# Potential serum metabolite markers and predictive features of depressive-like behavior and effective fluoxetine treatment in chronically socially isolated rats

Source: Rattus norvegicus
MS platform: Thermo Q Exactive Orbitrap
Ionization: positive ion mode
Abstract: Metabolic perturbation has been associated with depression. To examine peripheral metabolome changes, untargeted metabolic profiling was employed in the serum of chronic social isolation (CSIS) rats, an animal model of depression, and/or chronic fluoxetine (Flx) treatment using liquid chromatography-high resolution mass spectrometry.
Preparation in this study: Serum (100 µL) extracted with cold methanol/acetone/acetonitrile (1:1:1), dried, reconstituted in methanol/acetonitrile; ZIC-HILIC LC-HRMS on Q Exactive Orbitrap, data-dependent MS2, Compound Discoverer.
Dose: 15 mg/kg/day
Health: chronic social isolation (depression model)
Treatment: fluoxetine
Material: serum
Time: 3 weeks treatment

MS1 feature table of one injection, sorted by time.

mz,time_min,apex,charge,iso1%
184.985,10.40,1.4e5,-,-
195.122,10.40,1.3e5,-,-
180.989,10.40,1.1e5,-,-
181.988,10.40,8.2e4,-,-
128.107,10.40,7.9e4,-,-
782.564,10.40,6.1e4,-,-
811.599,10.40,5.3e4,-,-
213.123,10.40,4.5e4,-,-
813.680,10.40,3.7e4,-,-
123.085,10.45,7.5e5,-,-
72.081,10.45,5.9e5,1,6
123.055,10.45,5.8e5,-,-
201.990,10.45,5.2e5,-,-
88.039,10.45,3.1e5,-,-
86.060,10.45,2.8e5,-,-
280.138,10.45,2.1e5,-,-
146.117,10.45,1.7e5,-,-
204.122,10.45,1.4e5,-,-
262.128,10.45,1.3e5,-,-
125.107,10.45,7.4e4,-,-
240.105,10.45,6.6e4,-,-
79.041,10.45,6.4e4,-,-
142.122,10.45,5.8e4,-,-
151.096,10.45,5.6e4,-,-
218.138,10.45,4.1e4,-,-
112.087,10.45,3.3e4,-,-
221.091,10.45,2.6e4,-,-
156.102,10.45,2.5e4,-,-
81.988,10.51,1.2e6,-,-
158.040,10.51,7.0e5,-,-
196.073,10.51,5.3e5,-,-
157.045,10.51,4.8e5,-,-
194.117,10.51,3.9e5,-,-
176.010,10.51,2.8e5,-,-
233.078,10.51,2.2e5,-,-
534.294,10.51,2.0e5,1,29
259.092,10.51,1.7e5,-,-
562.325,10.51,1.1e5,-,-
83.051,10.51,7.1e4,-,-
582.294,10.51,6.0e4,-,-
222.113,10.51,5.0e4,-,-
174.127,10.51,5.0e4,-,-
250.050,10.51,4.9e4,-,-
181.059,10.51,4.8e4,-,-
129.066,10.51,4.5e4,-,-
85.084,10.51,4.3e4,-,-
93.045,10.51,3.9e4,-,-
191.982,10.56,1.2e5,-,-
106.950,10.56,9.6e4,-,-
139.914,10.56,4.5e4,-,-
167.045,10.56,3.6e4,-,-
112.896,10.62,1.1e6,-,-
280.818,10.62,5.1e5,-,-
274.872,10.62,3.5e5,-,-
282.815,10.62,2.9e5,-,-
114.892,10.62,2.9e5,-,-
212.956,10.62,2.6e5,-,-
352.815,10.62,2.4e5,-,-
122.928,10.62,2.3e5,-,-
448.740,10.62,2.2e5,-,-
442.795,10.62,2.1e5,-,-
364.779,10.62,1.7e5,-,-
532.701,10.62,1.6e5,-,-
450.737,10.62,1.5e5,-,-
616.662,10.62,1.3e5,-,-
196.857,10.62,1.2e5,-,-
366.777,10.62,1.1e5,-,-
276.871,10.62,9.7e4,-,-
618.659,10.62,9.5e4,-,-
164.935,10.62,8.7e4,-,-
558.294,10.62,8.4e4,-,-
122.917,10.62,8.1e4,-,-
143.081,10.62,6.8e4,-,-
296.917,10.62,5.4e4,-,-
712.650,10.68,1.6e6,-,-
796.611,10.68,1.4e6,-,-
294.842,10.68,1.2e6,-,-
462.765,10.68,8.7e5,-,-
166.950,10.68,8.3e5,-,-
126.920,10.68,4.5e5,-,-
210.882,10.68,4.4e5,-,-
127.050,10.68,3.4e5,-,-
220.901,10.68,3.3e5,-,-
136.940,10.68,3.1e5,-,-
80.987,10.68,2.3e5,-,-
121.016,10.68,1.9e5,-,-
190.912,10.68,1.7e5,-,-
358.834,10.68,1.7e5,-,-
534.699,10.68,1.6e5,-,-
526.756,10.68,1.4e5,-,-
502.795,10.68,1.4e5,-,-
168.949,10.68,1.2e5,-,-
610.716,10.68,9.9e4,-,-
380.877,10.68,8.1e4,-,-
116.891,10.68,6.8e4,-,-
198.854,10.68,6.0e4,-,-
700.623,10.68,5.8e4,-,-
146.165,10.68,5.8e4,-,-
784.582,10.68,4.4e4,-,-
192.910,10.68,2.9e4,-,-
144.048,10.79,8.2e5,-,-
148.097,10.79,2.2e5,-,-
103.086,10.79,1.6e5,-,-
61.028,10.79,1.2e5,-,-
83.058,10.84,5.7e5,-,-
442.169,10.84,5.7e5,-,-
166.086,10.84,4.6e5,-,-
83.067,10.84,8.8e4,-,-
106.052,10.84,7.7e4,-,-
76.076,10.84,6.5e4,-,-
162.125,10.90,1.4e6,-,-
104.070,10.90,7.4e5,-,-
85.028,10.90,3.1e5,-,-
100.111,10.90,2.0e5,-,-
85.026,10.90,1.1e5,-,-
342.335,10.90,9.5e4,-,-
126.066,10.90,8.5e4,-,-
82.042,10.90,7.6e4,-,-
83.070,10.90,5.9e4,-,-
184.094,10.95,1.6e6,-,-
247.139,10.95,1.6e6,-,-
134.081,10.95,6.4e5,-,-
144.065,10.95,5.0e5,-,-
60.080,10.95,3.4e5,-,-
155.118,10.95,1.7e5,-,-
61.028,10.95,1.2e5,-,-
91.950,10.95,8.7e4,-,-
162.088,11.00,7.2e5,-,-
72.081,11.00,7.1e5,-,-
60.081,11.00,3.6e5,-,-
179.062,11.00,2.6e5,-,-
245.149,11.00,2.4e5,-,-
127.012,11.00,1.8e5,-,-
66.034,11.00,1.7e5,-,-
136.075,11.00,1.1e5,-,-
83.080,11.00,8.5e4,-,-
83.040,11.00,7.3e4,-,-
74.096,11.06,1.5e6,-,-
182.985,11.06,1.5e6,-,-
144.982,11.06,9.5e5,-,-
158.117,11.06,8.4e5,-,-
207.057,11.06,6.5e5,-,-
88.075,11.06,5.9e5,-,-
125.015,11.06,5.6e5,-,-
130.159,11.06,4.7e5,-,-
166.041,11.06,4.5e5,-,-
146.980,11.06,4.0e5,-,-
197.000,11.06,3.5e5,-,-
82.048,11.06,3.5e5,-,-
67.042,11.06,3.4e5,-,-
138.995,11.06,3.2e5,-,-
108.068,11.06,3.0e5,-,-
226.080,11.06,2.9e5,-,-
120.065,11.06,2.7e5,-,-
209.053,11.06,2.2e5,-,-
102.127,11.06,2.1e5,-,-
220.088,11.06,2.0e5,-,-
168.038,11.06,1.6e5,-,-
83.065,11.06,1.3e5,-,-
60.056,11.11,5.3e5,-,-
83.058,11.11,5.0e5,-,-
83.058,11.11,4.1e5,-,-
104.992,11.22,1.6e6,-,-
62.986,11.22,1.3e6,-,-
294.931,11.22,7.1e5,-,-
377.944,11.22,2.8e5,1,35
132.987,11.22,1.8e5,-,-
582.907,11.22,1.5e5,-,-
149.018,11.22,9.0e4,-,-
199.990,11.28,1.6e6,-,-
106.039,11.28,1.6e6,-,-
881.878,11.28,1.3e6,-,-
64.018,11.28,1.3e6,-,-
65.013,11.28,1.2e6,-,-
364.930,11.28,1.2e6,-,-
826.363,11.28,9.8e5,-,-
158.956,11.28,6.9e5,-,-
82.026,11.28,5.1e5,-,-
146.019,11.28,4.2e5,-,-
216.922,11.28,3.8e5,-,-
826.863,11.28,3.5e5,-,-
445.931,11.28,3.4e5,-,-
64.010,11.28,3.2e5,-,-
80.948,11.28,3.1e5,-,-
90.971,11.28,2.4e5,-,-
90.730,11.28,2.2e5,-,-
107.727,11.28,2.0e5,-,-
176.066,11.28,1.9e5,-,-
268.961,11.28,1.5e5,-,-
514.921,11.28,1.2e5,-,-
90.968,11.28,1.1e5,-,-
226.942,11.33,1.5e6,-,-
105.038,11.33,1.4e6,-,-
94.062,11.33,1.2e6,-,-
175.045,11.33,1.0e6,-,-
74.060,11.33,9.8e5,-,-
758.376,11.33,9.7e5,-,-
792.369,11.33,8.2e5,2,48
860.358,11.33,6.8e5,-,-
131.081,11.33,6.7e5,-,-
